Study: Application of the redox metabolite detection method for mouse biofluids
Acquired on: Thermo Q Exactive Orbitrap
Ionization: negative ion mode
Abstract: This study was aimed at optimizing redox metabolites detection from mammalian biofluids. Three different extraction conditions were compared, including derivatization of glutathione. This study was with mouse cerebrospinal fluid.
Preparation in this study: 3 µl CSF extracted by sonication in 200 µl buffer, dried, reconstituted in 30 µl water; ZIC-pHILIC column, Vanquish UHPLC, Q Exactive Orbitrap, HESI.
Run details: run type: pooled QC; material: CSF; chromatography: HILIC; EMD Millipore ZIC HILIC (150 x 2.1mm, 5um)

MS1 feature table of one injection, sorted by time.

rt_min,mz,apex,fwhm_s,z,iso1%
5.64,182.964,3.5e4,12,-,-
5.64,307.001,3.2e4,13,-,-
5.64,216.015,2.7e4,6,-,-
5.66,99.009,2.0e5,6,-,-
5.66,174.013,3.7e4,9,-,-
5.66,297.244,3.6e4,4,-,-
5.66,244.985,3.4e4,9,-,-
5.66,126.020,3.3e4,19,-,-
5.69,112.987,7.1e4,13,-,-
5.69,207.139,3.4e4,21,-,-
5.69,229.978,3.4e4,3,-,-
5.71,584.978,1.2e5,4,-,-
5.71,188.045,9.2e4,34,-,-
5.71,335.017,7.8e4,3,-,-
5.71,835.907,6.9e4,28,-,-
5.71,595.994,6.2e4,3,-,-
5.71,689.155,5.1e4,4,-,-
5.71,169.087,5.1e4,9,-,-
5.71,86.000,5.0e4,61,-,-
5.71,283.256,4.2e4,4,-,-
5.71,187.098,4.1e4,19,-,-
5.71,394.908,3.9e4,9,-,-
5.71,124.040,3.4e4,6,-,-
5.73,277.995,5.4e4,12,-,-
5.74,308.990,8.4e4,5,-,-
5.74,307.003,6.4e4,13,-,-
5.74,205.987,5.7e4,10,-,-
5.74,395.178,4.6e4,6,-,-
5.74,288.053,4.6e4,10,-,-
5.74,395.023,4.2e4,9,-,-
5.74,224.083,3.9e4,5,-,-
5.74,429.936,3.8e4,7,-,-
5.76,90.971,7.2e4,30,-,-
5.76,367.358,3.4e4,2,-,-
5.79,392.048,9.2e4,24,-,-
5.81,112.988,1.5e5,7,-,-
5.81,199.012,6.1e4,15,-,-
5.81,170.010,4.0e4,13,-,-
5.81,123.902,3.2e4,12,-,-
5.83,289.037,1.9e5,4,-,-
